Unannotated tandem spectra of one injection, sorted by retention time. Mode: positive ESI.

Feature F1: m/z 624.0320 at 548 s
| m/z | rel. int. |
|---|---|
| 393.969 | 3 |
| 413.976 | 2 |
| 415.969 | 2 |
| 455.986 | 3 |
| 475.991 | 3 |
| 477.988 | 5 |
| 540.005 | 12 |
| 558.015 | 4 |
| 622.029 | 100 |
| 624.033 | 3 |

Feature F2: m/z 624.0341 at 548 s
| m/z | rel. int. |
|---|---|
| 351.959 | 2 |
| 393.971 | 3 |
| 413.976 | 2 |
| 415.971 | 2 |
| 455.985 | 3 |
| 475.992 | 4 |
| 477.988 | 5 |
| 540.005 | 13 |
| 541.006 | 2 |
| 558.015 | 5 |
| 622.029 | 100 |
| 624.032 | 2 |

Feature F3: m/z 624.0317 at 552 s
| m/z | rel. int. |
|---|---|
| 331.953 | 2 |
| 393.968 | 3 |
| 415.972 | 2 |
| 455.986 | 2 |
| 475.992 | 3 |
| 477.987 | 5 |
| 540.004 | 16 |
| 541.007 | 2 |
| 558.014 | 5 |
| 622.028 | 100 |
| 624.033 | 3 |

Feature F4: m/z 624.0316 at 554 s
| m/z | rel. int. |
|---|---|
| 331.954 | 2 |
| 393.970 | 3 |
| 413.974 | 2 |
| 415.972 | 2 |
| 455.986 | 3 |
| 475.993 | 3 |
| 477.989 | 6 |
| 540.004 | 12 |
| 541.006 | 2 |
| 558.014 | 4 |
| 622.028 | 100 |
| 624.030 | 3 |

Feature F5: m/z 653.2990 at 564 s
| m/z | rel. int. |
|---|---|
| 134.178 | 11 |
| 157.065 | 13 |
| 158.999 | 11 |
| 205.158 | 23 |
| 209.083 | 15 |
| 311.157 | 16 |
| 353.018 | 21 |
| 393.083 | 11 |
| 409.079 | 34 |
| 414.787 | 11 |
| 485.109 | 14 |
| 541.172 | 72 |
| 542.174 | 30 |
| 597.233 | 100 |
| 598.237 | 51 |
| 599.243 | 24 |
| 601.096 | 16 |
| 653.294 | 22 |

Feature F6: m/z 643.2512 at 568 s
| m/z | rel. int. |
|---|---|
| 146.982 | 3 |
| 179.095 | 3 |
| 184.012 | 3 |
| 191.183 | 3 |
| 195.909 | 4 |
| 196.975 | 3 |
| 218.013 | 3 |
| 254.946 | 3 |
| 365.240 | 3 |
| 375.147 | 4 |
| 376.149 | 3 |
| 391.130 | 5 |
| 392.127 | 3 |
| 398.216 | 4 |
| 421.224 | 4 |
| 593.210 | 3 |
| 623.284 | 5 |
| 643.250 | 100 |

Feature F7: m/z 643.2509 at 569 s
| m/z | rel. int. |
|---|---|
| 115.960 | 2 |
| 184.062 | 3 |
| 213.919 | 3 |
| 319.815 | 2 |
| 346.157 | 2 |
| 348.944 | 2 |
| 358.156 | 2 |
| 375.137 | 2 |
| 376.152 | 2 |
| 391.142 | 2 |
| 472.284 | 2 |
| 538.229 | 2 |
| 621.281 | 4 |
| 622.290 | 2 |
| 623.279 | 5 |
| 625.274 | 2 |
| 641.311 | 2 |
| 643.251 | 100 |

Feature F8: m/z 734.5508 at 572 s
| m/z | rel. int. |
|---|---|
| 123.042 | 7 |
| 125.000 | 5 |
| 153.064 | 5 |
| 162.899 | 5 |
| 170.984 | 5 |
| 183.057 | 4 |
| 184.069 | 100 |
| 185.071 | 9 |
| 266.860 | 5 |
| 268.252 | 5 |
| 277.197 | 5 |
| 289.070 | 5 |
| 338.264 | 5 |
| 369.659 | 7 |
| 513.126 | 5 |
| 552.028 | 5 |
| 618.097 | 5 |
| 734.543 | 12 |

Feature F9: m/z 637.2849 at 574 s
| m/z | rel. int. |
|---|---|
| 147.115 | 10 |
| 163.013 | 9 |
| 240.040 | 6 |
| 260.988 | 10 |
| 277.146 | 6 |
| 295.171 | 7 |
| 337.013 | 54 |
| 338.020 | 7 |
| 393.072 | 38 |
| 394.080 | 11 |
| 413.037 | 7 |
| 469.106 | 9 |
| 525.165 | 34 |
| 526.165 | 17 |
| 581.226 | 100 |
| 582.226 | 25 |
| 583.230 | 9 |
| 637.286 | 38 |

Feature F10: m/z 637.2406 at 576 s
| m/z | rel. int. |
|---|---|
| 147.102 | 11 |
| 162.998 | 2 |
| 189.144 | 3 |
| 239.022 | 8 |
| 260.962 | 2 |
| 295.080 | 3 |
| 336.990 | 41 |
| 337.993 | 5 |
| 393.046 | 42 |
| 394.051 | 8 |
| 469.069 | 9 |
| 470.073 | 2 |
| 525.127 | 37 |
| 526.128 | 13 |
| 581.184 | 100 |
| 582.186 | 38 |
| 583.188 | 5 |
| 637.239 | 33 |

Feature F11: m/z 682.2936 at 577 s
| m/z | rel. int. |
|---|---|
| 239.023 | 10 |
| 336.989 | 15 |
| 337.992 | 11 |
| 338.990 | 4 |
| 356.008 | 5 |
| 393.046 | 23 |
| 394.052 | 19 |
| 469.068 | 6 |
| 525.128 | 11 |
| 526.128 | 15 |
| 527.131 | 8 |
| 581.181 | 43 |
| 582.187 | 100 |
| 583.186 | 19 |
| 584.190 | 8 |
| 637.239 | 23 |
| 638.245 | 59 |
| 639.246 | 28 |

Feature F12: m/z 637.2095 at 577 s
| m/z | rel. int. |
|---|---|
| 147.094 | 7 |
| 239.010 | 5 |
| 295.063 | 3 |
| 336.973 | 34 |
| 337.975 | 4 |
| 393.026 | 34 |
| 394.029 | 5 |
| 469.045 | 8 |
| 525.100 | 33 |
| 526.103 | 9 |
| 581.154 | 100 |
| 582.157 | 26 |
| 583.158 | 5 |
| 637.208 | 29 |

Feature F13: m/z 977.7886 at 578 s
| m/z | rel. int. |
|---|---|
| 581.151 | 8 |
| 582.156 | 3 |
| 637.207 | 23 |
| 638.209 | 12 |
| 639.214 | 3 |
| 659.186 | 100 |
| 660.188 | 45 |
| 661.190 | 11 |
| 662.191 | 2 |
| 677.189 | 3 |

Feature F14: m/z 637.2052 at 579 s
| m/z | rel. int. |
|---|---|
| 147.093 | 10 |
| 239.008 | 6 |
| 295.061 | 3 |
| 336.970 | 45 |
| 337.972 | 5 |
| 393.023 | 47 |
| 394.025 | 8 |
| 469.040 | 10 |
| 470.043 | 2 |
| 525.095 | 48 |
| 526.097 | 10 |
| 581.150 | 100 |
| 582.151 | 38 |
| 583.153 | 5 |
| 637.202 | 34 |

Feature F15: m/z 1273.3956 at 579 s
| m/z | rel. int. |
|---|---|
| 525.093 | 3 |
| 581.147 | 36 |
| 582.150 | 10 |
| 637.202 | 100 |
| 638.204 | 33 |
| 639.206 | 6 |

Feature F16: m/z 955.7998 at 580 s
| m/z | rel. int. |
|---|---|
| 336.968 | 3 |
| 393.021 | 6 |
| 525.093 | 10 |
| 526.096 | 3 |
| 581.148 | 70 |
| 582.150 | 17 |
| 583.152 | 4 |
| 637.201 | 100 |
| 638.203 | 35 |
| 639.206 | 7 |

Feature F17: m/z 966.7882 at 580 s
| m/z | rel. int. |
|---|---|
| 336.967 | 4 |
| 393.020 | 6 |
| 525.092 | 8 |
| 526.097 | 3 |
| 581.147 | 65 |
| 582.150 | 20 |
| 583.152 | 5 |
| 637.201 | 100 |
| 638.203 | 38 |
| 639.206 | 10 |
| 659.178 | 77 |
| 660.182 | 30 |
| 661.183 | 10 |
| 662.187 | 2 |

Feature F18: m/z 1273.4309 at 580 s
| m/z | rel. int. |
|---|---|
| 525.107 | 5 |
| 581.164 | 46 |
| 582.166 | 14 |
| 583.169 | 3 |
| 637.219 | 100 |
| 638.221 | 37 |
| 639.223 | 7 |

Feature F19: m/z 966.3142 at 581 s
| m/z | rel. int. |
|---|---|
| 336.975 | 2 |
| 393.031 | 6 |
| 525.108 | 12 |
| 526.106 | 3 |
| 581.162 | 70 |
| 581.284 | 2 |
| 582.167 | 23 |
| 583.167 | 4 |
| 637.217 | 100 |
| 637.301 | 3 |
| 638.221 | 36 |
| 639.224 | 10 |
| 659.197 | 85 |
| 659.306 | 3 |
| 660.199 | 40 |
| 661.202 | 7 |
| 677.204 | 3 |

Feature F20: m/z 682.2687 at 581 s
| m/z | rel. int. |
|---|---|
| 239.014 | 8 |
| 336.976 | 26 |
| 337.982 | 19 |
| 393.032 | 35 |
| 394.033 | 12 |
| 525.112 | 27 |
| 526.111 | 22 |
| 527.113 | 7 |
| 581.163 | 63 |
| 581.249 | 7 |
| 582.163 | 100 |
| 583.170 | 30 |
| 584.167 | 9 |
| 637.218 | 30 |
| 638.220 | 81 |
| 639.223 | 34 |
| 640.218 | 10 |
| 643.216 | 6 |

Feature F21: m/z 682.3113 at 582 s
| m/z | rel. int. |
|---|---|
| 147.107 | 19 |
| 184.984 | 10 |
| 226.084 | 10 |
| 336.997 | 10 |
| 338.000 | 11 |
| 393.062 | 11 |
| 394.061 | 24 |
| 525.137 | 43 |
| 526.138 | 32 |
| 527.145 | 15 |
| 581.199 | 60 |
| 582.200 | 100 |
| 583.199 | 36 |
| 584.219 | 29 |
| 637.258 | 38 |
| 638.261 | 54 |
| 639.266 | 37 |
| 644.267 | 10 |

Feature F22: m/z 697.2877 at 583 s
| m/z | rel. int. |
|---|---|
| 189.084 | 5 |
| 219.154 | 5 |
| 281.908 | 5 |
| 337.028 | 5 |
| 348.873 | 5 |
| 370.199 | 5 |
| 391.135 | 5 |
| 393.055 | 6 |
| 393.122 | 6 |
| 449.971 | 5 |
| 458.401 | 5 |
| 581.201 | 23 |
| 622.060 | 5 |
| 637.261 | 20 |
| 638.255 | 5 |
| 650.887 | 5 |
| 659.236 | 100 |
| 660.239 | 19 |

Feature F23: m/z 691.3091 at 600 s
| m/z | rel. int. |
|---|---|
| 119.086 | 9 |
| 133.070 | 10 |
| 141.118 | 9 |
| 182.938 | 9 |
| 184.072 | 8 |
| 192.982 | 7 |
| 267.103 | 8 |
| 289.154 | 7 |
| 301.205 | 7 |
| 310.158 | 7 |
| 413.283 | 7 |
| 430.837 | 8 |
| 439.304 | 7 |
| 441.903 | 7 |
| 602.019 | 13 |
| 631.142 | 7 |
| 649.970 | 8 |
| 691.309 | 100 |

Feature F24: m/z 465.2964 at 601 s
| m/z | rel. int. |
|---|---|
| 102.860 | 14 |
| 131.008 | 16 |
| 137.059 | 16 |
| 141.960 | 17 |
| 146.972 | 16 |
| 158.992 | 15 |
| 163.111 | 18 |
| 179.143 | 14 |
| 184.933 | 18 |
| 203.028 | 16 |
| 210.182 | 15 |
| 219.176 | 16 |
| 223.915 | 17 |
| 246.102 | 14 |
| 286.769 | 15 |
| 305.877 | 16 |
| 462.371 | 16 |
| 465.295 | 100 |

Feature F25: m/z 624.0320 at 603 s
| m/z | rel. int. |
|---|---|
| 331.954 | 2 |
| 393.970 | 4 |
| 413.974 | 2 |
| 455.987 | 3 |
| 475.991 | 2 |
| 477.989 | 6 |
| 540.004 | 15 |
| 558.014 | 4 |
| 622.029 | 100 |
| 624.031 | 2 |

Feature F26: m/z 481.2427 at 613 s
| m/z | rel. int. |
|---|---|
| 113.091 | 11 |
| 131.034 | 12 |
| 149.091 | 12 |
| 156.977 | 11 |
| 163.148 | 13 |
| 180.180 | 13 |
| 207.080 | 11 |
| 212.043 | 11 |
| 232.931 | 12 |
| 268.962 | 11 |
| 275.074 | 12 |
| 275.862 | 11 |
| 357.212 | 16 |
| 358.205 | 14 |
| 385.191 | 11 |
| 425.185 | 21 |
| 479.347 | 12 |
| 481.245 | 100 |

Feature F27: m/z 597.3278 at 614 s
| m/z | rel. int. |
|---|---|
| 110.073 | 9 |
| 131.065 | 8 |
| 196.101 | 7 |
| 204.049 | 7 |
| 208.136 | 7 |
| 227.046 | 8 |
| 281.192 | 8 |
| 288.134 | 7 |
| 306.903 | 7 |
| 354.119 | 7 |
| 355.036 | 7 |
| 461.675 | 7 |
| 510.426 | 6 |
| 520.676 | 8 |
| 541.268 | 8 |
| 554.336 | 7 |
| 595.366 | 11 |
| 597.328 | 100 |

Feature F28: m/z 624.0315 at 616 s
| m/z | rel. int. |
|---|---|
| 331.952 | 2 |
| 393.970 | 4 |
| 413.976 | 3 |
| 455.986 | 3 |
| 475.992 | 3 |
| 477.988 | 5 |
| 540.004 | 13 |
| 558.015 | 4 |
| 622.028 | 100 |
| 624.030 | 3 |

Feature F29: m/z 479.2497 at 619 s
| m/z | rel. int. |
|---|---|
| 96.958 | 7 |
| 164.000 | 7 |
| 165.015 | 7 |
| 190.120 | 8 |
| 194.882 | 8 |
| 210.123 | 8 |
| 257.074 | 7 |
| 274.101 | 7 |
| 288.934 | 8 |
| 308.290 | 8 |
| 315.116 | 8 |
| 339.193 | 11 |
| 364.961 | 8 |
| 366.287 | 8 |
| 393.207 | 9 |
| 476.389 | 8 |
| 477.405 | 8 |
| 479.250 | 100 |

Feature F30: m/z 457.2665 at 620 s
| m/z | rel. int. |
|---|---|
| 133.923 | 7 |
| 173.960 | 6 |
| 191.971 | 6 |
| 211.124 | 6 |
| 219.168 | 9 |
| 225.140 | 6 |
| 271.157 | 8 |
| 279.103 | 7 |
| 283.159 | 6 |
| 289.089 | 20 |
| 345.147 | 33 |
| 346.158 | 14 |
| 347.145 | 6 |
| 398.757 | 6 |
| 401.209 | 100 |
| 401.284 | 6 |
| 402.209 | 16 |
| 457.262 | 12 |

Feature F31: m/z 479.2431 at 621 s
| m/z | rel. int. |
|---|---|
| 139.109 | 8 |
| 140.057 | 7 |
| 154.995 | 7 |
| 195.035 | 8 |
| 197.033 | 8 |
| 265.006 | 7 |
| 301.187 | 7 |
| 305.091 | 7 |
| 336.193 | 7 |
| 356.196 | 7 |
| 363.223 | 7 |
| 367.246 | 7 |
| 383.457 | 7 |
| 403.217 | 9 |
| 423.187 | 9 |
| 439.251 | 8 |
| 477.370 | 10 |
| 479.243 | 100 |

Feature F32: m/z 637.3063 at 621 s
| m/z | rel. int. |
|---|---|
| 46.042 | 11 |
| 148.109 | 26 |
| 165.023 | 57 |
| 173.025 | 18 |
| 229.090 | 13 |
| 241.050 | 41 |
| 297.110 | 19 |
| 337.006 | 15 |
| 353.170 | 100 |
| 353.235 | 11 |
| 354.172 | 46 |
| 393.073 | 13 |
| 469.128 | 17 |
| 525.190 | 23 |
| 581.246 | 57 |
| 582.251 | 20 |
| 583.225 | 22 |
| 637.305 | 86 |

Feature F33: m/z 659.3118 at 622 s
| m/z | rel. int. |
|---|---|
| 149.134 | 3 |
| 219.166 | 3 |
| 223.023 | 3 |
| 249.129 | 3 |
| 290.049 | 3 |
| 296.151 | 3 |
| 326.788 | 3 |
| 329.168 | 4 |
| 353.179 | 3 |
| 361.181 | 4 |
| 367.308 | 3 |
| 392.212 | 3 |
| 403.320 | 3 |
| 410.888 | 3 |
| 423.804 | 4 |
| 440.210 | 3 |
| 657.112 | 4 |
| 659.312 | 100 |

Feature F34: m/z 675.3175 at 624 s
| m/z | rel. int. |
|---|---|
| 95.084 | 5 |
| 124.997 | 5 |
| 184.020 | 4 |
| 184.068 | 7 |
| 281.122 | 5 |
| 329.179 | 7 |
| 364.158 | 5 |
| 367.209 | 6 |
| 407.200 | 5 |
| 425.330 | 5 |
| 429.020 | 5 |
| 493.159 | 6 |
| 511.405 | 4 |
| 536.953 | 5 |
| 617.455 | 5 |
| 619.245 | 9 |
| 643.295 | 5 |
| 675.315 | 100 |

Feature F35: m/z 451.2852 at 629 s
| m/z | rel. int. |
|---|---|
| 100.971 | 8 |
| 109.102 | 8 |
| 125.001 | 7 |
| 145.078 | 7 |
| 186.925 | 9 |
| 189.866 | 8 |
| 233.000 | 9 |
| 233.146 | 7 |
| 236.240 | 7 |
| 242.092 | 7 |
| 341.185 | 7 |
| 341.244 | 12 |
| 355.224 | 7 |
| 358.762 | 8 |
| 380.245 | 8 |
| 449.317 | 20 |
| 449.402 | 9 |
| 451.286 | 100 |

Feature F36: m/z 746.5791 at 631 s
| m/z | rel. int. |
|---|---|
| 156.975 | 10 |
| 184.077 | 100 |
| 264.126 | 13 |
| 267.271 | 16 |
| 283.155 | 10 |
| 314.013 | 15 |
| 333.402 | 10 |
| 341.311 | 14 |
| 450.144 | 10 |
| 455.321 | 10 |
| 478.331 | 12 |
| 479.815 | 10 |
| 492.141 | 13 |
| 531.987 | 12 |
| 551.314 | 11 |
| 605.557 | 59 |
| 606.561 | 22 |
| 607.557 | 14 |

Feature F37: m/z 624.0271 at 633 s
| m/z | rel. int. |
|---|---|
| 331.948 | 3 |
| 393.966 | 4 |
| 413.971 | 3 |
| 415.968 | 3 |
| 455.981 | 4 |
| 475.988 | 3 |
| 477.983 | 6 |
| 540.001 | 16 |
| 558.011 | 5 |
| 622.023 | 100 |
| 624.029 | 2 |

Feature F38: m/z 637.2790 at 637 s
| m/z | rel. int. |
|---|---|
| 147.110 | 3 |
| 148.114 | 2 |
| 159.075 | 2 |
| 215.136 | 4 |
| 239.039 | 4 |
| 271.193 | 4 |
| 283.101 | 2 |
| 337.008 | 2 |
| 351.157 | 2 |
| 369.168 | 3 |
| 370.171 | 2 |
| 393.068 | 3 |
| 449.130 | 32 |
| 450.133 | 10 |
| 451.137 | 3 |
| 581.218 | 15 |
| 582.217 | 8 |
| 637.279 | 100 |

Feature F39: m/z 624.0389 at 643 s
| m/z | rel. int. |
|---|---|
| 331.957 | 2 |
| 393.974 | 4 |
| 413.980 | 2 |
| 415.975 | 2 |
| 455.990 | 3 |
| 475.997 | 3 |
| 477.992 | 5 |
| 540.011 | 12 |
| 541.012 | 2 |
| 558.021 | 5 |
| 622.035 | 100 |
| 624.038 | 3 |

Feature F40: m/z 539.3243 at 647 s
| m/z | rel. int. |
|---|---|
| 98.982 | 7 |
| 114.094 | 7 |
| 162.054 | 6 |
| 184.072 | 13 |
| 184.884 | 8 |
| 220.030 | 7 |
| 239.988 | 6 |
| 259.120 | 7 |
| 300.168 | 7 |
| 302.144 | 7 |
| 312.188 | 7 |
| 314.115 | 8 |
| 334.324 | 7 |
| 354.733 | 7 |
| 389.247 | 8 |
| 413.703 | 6 |
| 520.485 | 7 |
| 539.324 | 100 |

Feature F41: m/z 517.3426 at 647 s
| m/z | rel. int. |
|---|---|
| 192.135 | 11 |
| 245.058 | 14 |
| 253.057 | 10 |
| 275.085 | 16 |
| 278.946 | 10 |
| 331.145 | 34 |
| 332.148 | 15 |
| 387.208 | 100 |
| 388.208 | 28 |
| 405.218 | 17 |
| 443.268 | 22 |
| 461.282 | 17 |
| 469.330 | 10 |
| 497.259 | 10 |
| 499.351 | 10 |
| 501.359 | 10 |
| 514.399 | 9 |
| 517.341 | 17 |

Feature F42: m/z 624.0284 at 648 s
| m/z | rel. int. |
|---|---|
| 331.951 | 3 |
| 393.966 | 4 |
| 413.974 | 3 |
| 415.969 | 2 |
| 455.982 | 4 |
| 475.988 | 3 |
| 477.986 | 5 |
| 540.001 | 14 |
| 541.003 | 2 |
| 558.012 | 5 |
| 622.025 | 100 |
| 624.026 | 3 |

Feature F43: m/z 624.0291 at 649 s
| m/z | rel. int. |
|---|---|
| 331.948 | 3 |
| 351.956 | 2 |
| 393.966 | 5 |
| 413.974 | 3 |
| 415.970 | 2 |
| 455.984 | 3 |
| 475.989 | 4 |
| 477.985 | 6 |
| 540.001 | 13 |
| 541.006 | 3 |
| 558.013 | 6 |
| 622.025 | 100 |
| 624.027 | 3 |

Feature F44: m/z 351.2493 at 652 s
| m/z | rel. int. |
|---|---|
| 96.082 | 8 |
| 97.124 | 8 |
| 98.984 | 8 |
| 114.872 | 8 |
| 125.000 | 20 |
| 125.079 | 7 |
| 148.084 | 8 |
| 163.015 | 8 |
| 166.064 | 10 |
| 184.073 | 100 |
| 185.073 | 14 |
| 230.138 | 13 |
| 264.269 | 78 |
| 265.271 | 25 |
| 267.289 | 9 |
| 277.137 | 8 |
| 321.144 | 7 |
| 349.273 | 9 |

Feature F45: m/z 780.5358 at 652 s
| m/z | rel. int. |
|---|---|
| 133.100 | 12 |
| 138.055 | 12 |
| 184.072 | 100 |
| 217.082 | 12 |
| 219.175 | 12 |
| 222.092 | 13 |
| 223.107 | 10 |
| 282.938 | 10 |
| 291.314 | 11 |
| 325.250 | 13 |
| 363.297 | 16 |
| 389.310 | 22 |
| 392.284 | 15 |
| 393.306 | 10 |
| 411.208 | 12 |
| 478.333 | 12 |
| 592.567 | 10 |
| 592.825 | 12 |

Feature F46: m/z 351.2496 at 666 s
| m/z | rel. int. |
|---|---|
| 121.997 | 8 |
| 124.085 | 7 |
| 125.002 | 16 |
| 148.083 | 7 |
| 166.062 | 7 |
| 172.089 | 7 |
| 184.073 | 100 |
| 226.134 | 8 |
| 230.130 | 7 |
| 264.267 | 23 |
| 265.269 | 13 |
| 272.789 | 8 |
| 275.168 | 7 |
| 289.793 | 7 |
| 296.802 | 7 |
| 307.106 | 8 |
| 307.949 | 8 |
| 349.188 | 12 |

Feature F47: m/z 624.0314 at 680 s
| m/z | rel. int. |
|---|---|
| 393.970 | 4 |
| 413.976 | 2 |
| 415.973 | 2 |
| 455.986 | 3 |
| 475.993 | 3 |
| 477.988 | 6 |
| 540.005 | 14 |
| 541.008 | 2 |
| 558.015 | 4 |
| 622.028 | 100 |
| 624.032 | 3 |

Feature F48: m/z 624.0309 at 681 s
| m/z | rel. int. |
|---|---|
| 331.952 | 2 |
| 393.970 | 4 |
| 413.976 | 3 |
| 415.971 | 2 |
| 455.985 | 3 |
| 475.991 | 4 |
| 477.988 | 7 |
| 540.006 | 15 |
| 558.015 | 5 |
| 622.029 | 100 |
| 624.032 | 2 |

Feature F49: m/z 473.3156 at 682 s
| m/z | rel. int. |
|---|---|
| 169.026 | 11 |
| 184.887 | 11 |
| 189.013 | 11 |
| 196.143 | 12 |
| 249.068 | 31 |
| 265.828 | 11 |
| 305.129 | 74 |
| 306.131 | 17 |
| 307.137 | 11 |
| 317.074 | 11 |
| 327.234 | 12 |
| 348.712 | 11 |
| 361.133 | 11 |
| 361.191 | 100 |
| 362.197 | 26 |
| 363.197 | 13 |
| 414.261 | 11 |
| 417.253 | 25 |

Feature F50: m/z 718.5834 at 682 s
| m/z | rel. int. |
|---|---|
| 123.042 | 4 |
| 124.085 | 5 |
| 131.951 | 4 |
| 149.134 | 4 |
| 158.969 | 4 |
| 169.072 | 4 |
| 184.074 | 100 |
| 185.076 | 10 |
| 186.076 | 4 |
| 247.161 | 5 |
| 265.268 | 4 |
| 282.274 | 4 |
| 284.299 | 4 |
| 284.815 | 4 |
| 285.300 | 4 |
| 337.180 | 4 |
| 475.226 | 4 |
| 538.515 | 11 |

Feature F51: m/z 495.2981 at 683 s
| m/z | rel. int. |
|---|---|
| 115.966 | 8 |
| 151.151 | 11 |
| 155.002 | 8 |
| 177.018 | 8 |
| 184.071 | 10 |
| 184.895 | 8 |
| 189.007 | 12 |
| 263.887 | 8 |
| 267.110 | 8 |
| 270.950 | 8 |
| 283.155 | 8 |
| 285.821 | 8 |
| 293.180 | 8 |
| 301.143 | 8 |
| 302.974 | 8 |
| 354.415 | 8 |
| 448.736 | 8 |
| 495.298 | 100 |

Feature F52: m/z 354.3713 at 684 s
| m/z | rel. int. |
|---|---|
| 104.106 | 10 |
| 115.966 | 10 |
| 125.001 | 23 |
| 148.083 | 11 |
| 161.185 | 10 |
| 175.951 | 11 |
| 184.073 | 25 |
| 217.076 | 10 |
| 230.138 | 26 |
| 231.147 | 11 |
| 239.794 | 10 |
| 284.293 | 51 |
| 285.296 | 15 |
| 296.131 | 10 |
| 305.804 | 11 |
| 307.794 | 15 |
| 328.826 | 10 |
| 354.373 | 100 |

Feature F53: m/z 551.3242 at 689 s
| m/z | rel. int. |
|---|---|
| 101.072 | 7 |
| 116.931 | 7 |
| 127.010 | 7 |
| 139.008 | 6 |
| 139.108 | 6 |
| 157.021 | 6 |
| 162.909 | 6 |
| 199.077 | 7 |
| 240.040 | 7 |
| 301.989 | 7 |
| 313.802 | 6 |
| 333.170 | 7 |
| 340.902 | 10 |
| 345.405 | 7 |
| 347.974 | 8 |
| 361.931 | 6 |
| 372.839 | 7 |
| 551.324 | 100 |

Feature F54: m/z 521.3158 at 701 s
| m/z | rel. int. |
|---|---|
| 140.069 | 11 |
| 172.000 | 11 |
| 179.010 | 10 |
| 180.107 | 10 |
| 185.888 | 10 |
| 238.003 | 10 |
| 242.025 | 11 |
| 280.962 | 11 |
| 297.162 | 10 |
| 300.985 | 11 |
| 329.786 | 11 |
| 406.678 | 10 |
| 416.181 | 11 |
| 423.144 | 11 |
| 439.124 | 11 |
| 481.280 | 11 |
| 481.352 | 10 |
| 521.314 | 100 |

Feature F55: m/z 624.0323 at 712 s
| m/z | rel. int. |
|---|---|
| 393.970 | 3 |
| 413.976 | 2 |
| 455.985 | 3 |
| 475.993 | 4 |
| 477.988 | 8 |
| 540.005 | 14 |
| 558.015 | 5 |
| 622.029 | 100 |
| 624.032 | 3 |

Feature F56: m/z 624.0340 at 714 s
| m/z | rel. int. |
|---|---|
| 331.953 | 3 |
| 351.961 | 2 |
| 393.971 | 4 |
| 413.977 | 3 |
| 415.974 | 2 |
| 455.987 | 5 |
| 475.993 | 4 |
| 477.989 | 6 |
| 540.008 | 15 |
| 541.012 | 3 |
| 558.018 | 6 |
| 622.031 | 100 |
| 624.037 | 2 |

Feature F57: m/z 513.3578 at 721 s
| m/z | rel. int. |
|---|---|
| 101.066 | 9 |
| 129.901 | 9 |
| 171.111 | 8 |
| 175.015 | 8 |
| 199.154 | 8 |
| 244.159 | 9 |
| 345.168 | 47 |
| 345.207 | 9 |
| 346.170 | 17 |
| 373.257 | 10 |
| 401.231 | 77 |
| 402.235 | 18 |
| 428.765 | 9 |
| 456.837 | 9 |
| 457.296 | 100 |
| 457.436 | 9 |
| 458.295 | 32 |
| 513.361 | 32 |

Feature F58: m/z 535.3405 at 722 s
| m/z | rel. int. |
|---|---|
| 163.077 | 3 |
| 169.031 | 10 |
| 201.021 | 4 |
| 254.050 | 3 |
| 282.284 | 4 |
| 289.789 | 3 |
| 296.984 | 3 |
| 306.019 | 3 |
| 327.253 | 5 |
| 335.146 | 3 |
| 367.180 | 4 |
| 391.875 | 4 |
| 431.110 | 4 |
| 459.298 | 7 |
| 520.650 | 4 |
| 533.455 | 4 |
| 533.500 | 3 |
| 535.340 | 100 |

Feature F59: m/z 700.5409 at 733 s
| m/z | rel. int. |
|---|---|
| 95.088 | 10 |
| 121.105 | 10 |
| 123.121 | 8 |
| 137.136 | 5 |
| 149.131 | 5 |
| 184.079 | 20 |
| 263.238 | 13 |
| 266.289 | 5 |
| 279.274 | 21 |
| 311.269 | 7 |
| 337.280 | 100 |
| 338.282 | 19 |
| 339.287 | 9 |
| 364.271 | 25 |
| 438.315 | 5 |
| 559.517 | 6 |
| 563.513 | 9 |
| 700.541 | 7 |

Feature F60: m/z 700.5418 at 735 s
| m/z | rel. int. |
|---|---|
| 109.107 | 5 |
| 121.103 | 5 |
| 123.120 | 5 |
| 135.121 | 5 |
| 184.078 | 10 |
| 193.165 | 5 |
| 263.243 | 5 |
| 266.290 | 10 |
| 279.273 | 16 |
| 284.301 | 6 |
| 306.286 | 10 |
| 311.264 | 6 |
| 337.281 | 100 |
| 338.283 | 26 |
| 339.288 | 9 |
| 364.269 | 23 |
| 365.278 | 7 |
| 559.517 | 12 |

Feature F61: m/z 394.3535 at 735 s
| m/z | rel. int. |
|---|---|
| 116.140 | 2 |
| 116.973 | 2 |
| 131.007 | 2 |
| 134.099 | 15 |
| 144.977 | 2 |
| 150.028 | 2 |
| 171.054 | 2 |
| 173.015 | 2 |
| 179.042 | 2 |
| 188.979 | 2 |
| 189.020 | 2 |
| 279.199 | 2 |
| 308.236 | 3 |
| 322.262 | 2 |
| 323.265 | 4 |
| 332.173 | 2 |
| 347.225 | 3 |
| 394.355 | 100 |

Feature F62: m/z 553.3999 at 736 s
| m/z | rel. int. |
|---|---|
| 93.096 | 3 |
| 114.856 | 4 |
| 140.074 | 4 |
| 169.169 | 4 |
| 181.999 | 3 |
| 184.079 | 4 |
| 184.893 | 5 |
| 263.203 | 6 |
| 264.202 | 4 |
| 274.703 | 4 |
| 284.293 | 4 |
| 312.177 | 6 |
| 313.186 | 100 |
| 314.191 | 10 |
| 315.186 | 3 |
| 373.238 | 4 |
| 516.324 | 3 |
| 553.399 | 35 |

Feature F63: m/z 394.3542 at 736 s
| m/z | rel. int. |
|---|---|
| 106.067 | 2 |
| 134.099 | 15 |
| 135.101 | 2 |
| 150.981 | 1 |
| 173.013 | 1 |
| 174.015 | 1 |
| 174.993 | 1 |
| 189.123 | 1 |
| 199.035 | 1 |
| 227.936 | 1 |
| 282.234 | 1 |
| 283.238 | 1 |
| 322.261 | 3 |
| 323.264 | 4 |
| 324.266 | 3 |
| 335.074 | 1 |
| 351.185 | 1 |
| 394.354 | 100 |

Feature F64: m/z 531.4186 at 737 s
| m/z | rel. int. |
|---|---|
| 105.003 | 100 |
| 158.965 | 18 |
| 159.017 | 12 |
| 177.027 | 26 |
| 177.128 | 10 |
| 179.024 | 10 |
| 252.122 | 11 |
| 270.845 | 10 |
| 345.216 | 26 |
| 346.222 | 11 |
| 363.220 | 12 |
| 388.307 | 10 |
| 443.125 | 10 |
| 457.405 | 11 |
| 467.400 | 11 |
| 473.445 | 16 |
| 529.452 | 11 |
| 531.420 | 17 |

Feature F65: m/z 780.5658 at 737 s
| m/z | rel. int. |
|---|---|
| 121.108 | 5 |
| 124.997 | 6 |
| 146.985 | 41 |
| 153.152 | 5 |
| 184.077 | 100 |
| 187.087 | 5 |
| 204.096 | 5 |
| 219.174 | 6 |
| 361.288 | 5 |
| 361.364 | 6 |
| 575.515 | 13 |
| 597.496 | 29 |
| 598.499 | 6 |
| 641.593 | 7 |
| 641.648 | 7 |
| 721.490 | 23 |
| 722.492 | 9 |
| 780.564 | 36 |

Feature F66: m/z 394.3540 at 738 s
| m/z | rel. int. |
|---|---|
| 134.099 | 16 |
| 135.102 | 1 |
| 136.106 | 1 |
| 174.998 | 1 |
| 184.074 | 1 |
| 206.122 | 1 |
| 230.086 | 1 |
| 251.173 | 1 |
| 252.177 | 1 |
| 282.225 | 1 |
| 322.258 | 3 |
| 323.266 | 6 |
| 394.354 | 100 |

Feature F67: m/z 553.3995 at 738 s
| m/z | rel. int. |
|---|---|
| 137.100 | 2 |
| 197.114 | 2 |
| 263.202 | 8 |
| 312.175 | 4 |
| 313.186 | 100 |
| 314.188 | 18 |
| 315.184 | 11 |
| 553.400 | 46 |

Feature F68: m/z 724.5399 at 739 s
| m/z | rel. int. |
|---|---|
| 119.088 | 24 |
| 120.969 | 19 |
| 135.120 | 25 |
| 164.012 | 21 |
| 184.077 | 100 |
| 203.184 | 28 |
| 266.291 | 38 |
| 279.275 | 21 |
| 287.240 | 18 |
| 361.282 | 56 |
| 362.281 | 23 |
| 363.294 | 19 |
| 364.268 | 17 |
| 386.244 | 16 |
| 438.290 | 16 |
| 479.275 | 20 |
| 679.484 | 24 |
| 722.529 | 22 |

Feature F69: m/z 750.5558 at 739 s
| m/z | rel. int. |
|---|---|
| 143.089 | 12 |
| 163.151 | 14 |
| 184.076 | 58 |
| 189.163 | 13 |
| 203.184 | 17 |
| 204.184 | 12 |
| 269.233 | 13 |
| 279.278 | 15 |
| 292.304 | 19 |
| 293.309 | 14 |
| 305.290 | 17 |
| 313.189 | 13 |
| 361.279 | 100 |
| 362.282 | 30 |
| 385.281 | 12 |
| 387.299 | 14 |
| 390.286 | 26 |
| 563.520 | 14 |

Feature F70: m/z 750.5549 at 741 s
| m/z | rel. int. |
|---|---|
| 66.930 | 10 |
| 109.103 | 12 |
| 135.119 | 20 |
| 164.013 | 10 |
| 184.076 | 100 |
| 185.079 | 15 |
| 189.171 | 12 |
| 203.180 | 11 |
| 293.313 | 11 |
| 304.983 | 10 |
| 330.286 | 11 |
| 361.280 | 90 |
| 362.282 | 16 |
| 363.284 | 10 |
| 387.294 | 11 |
| 390.284 | 27 |
| 464.313 | 13 |
| 609.525 | 13 |

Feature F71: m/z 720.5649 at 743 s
| m/z | rel. int. |
|---|---|
| 104.112 | 5 |
| 123.119 | 4 |
| 125.003 | 6 |
| 125.057 | 4 |
| 155.149 | 6 |
| 184.077 | 100 |
| 185.078 | 12 |
| 284.980 | 4 |
| 322.220 | 4 |
| 373.200 | 4 |
| 390.763 | 6 |
| 462.272 | 4 |
| 485.439 | 4 |
| 590.386 | 5 |
| 622.048 | 7 |
| 679.474 | 6 |
| 718.438 | 4 |
| 720.572 | 11 |

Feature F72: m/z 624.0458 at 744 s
| m/z | rel. int. |
|---|---|
| 331.960 | 2 |
| 393.977 | 4 |
| 413.986 | 2 |
| 415.981 | 2 |
| 455.996 | 2 |
| 476.002 | 3 |
| 477.998 | 5 |
| 540.016 | 13 |
| 558.027 | 4 |
| 622.042 | 100 |
| 624.047 | 2 |

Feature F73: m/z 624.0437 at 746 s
| m/z | rel. int. |
|---|---|
| 331.960 | 2 |
| 393.977 | 4 |
| 413.983 | 2 |
| 415.978 | 2 |
| 455.994 | 3 |
| 476.001 | 3 |
| 477.997 | 6 |
| 540.015 | 15 |
| 558.026 | 5 |
| 622.041 | 100 |
| 624.046 | 3 |

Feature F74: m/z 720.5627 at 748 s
| m/z | rel. int. |
|---|---|
| 89.917 | 6 |
| 93.081 | 7 |
| 123.121 | 6 |
| 184.077 | 91 |
| 185.080 | 23 |
| 185.141 | 7 |
| 221.981 | 5 |
| 239.238 | 8 |
| 240.242 | 10 |
| 265.261 | 8 |
| 321.260 | 5 |
| 379.272 | 6 |
| 401.200 | 6 |
| 540.031 | 6 |
| 577.528 | 100 |
| 578.536 | 24 |
| 579.543 | 10 |
| 717.445 | 6 |

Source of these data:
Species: Homo sapiens
Instrument: maXis
Preparation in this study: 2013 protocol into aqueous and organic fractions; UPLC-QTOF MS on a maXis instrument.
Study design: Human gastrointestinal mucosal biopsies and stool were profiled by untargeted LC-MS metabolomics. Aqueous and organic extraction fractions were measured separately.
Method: organic extract, maXis
Material: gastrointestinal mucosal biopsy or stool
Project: Human dataset
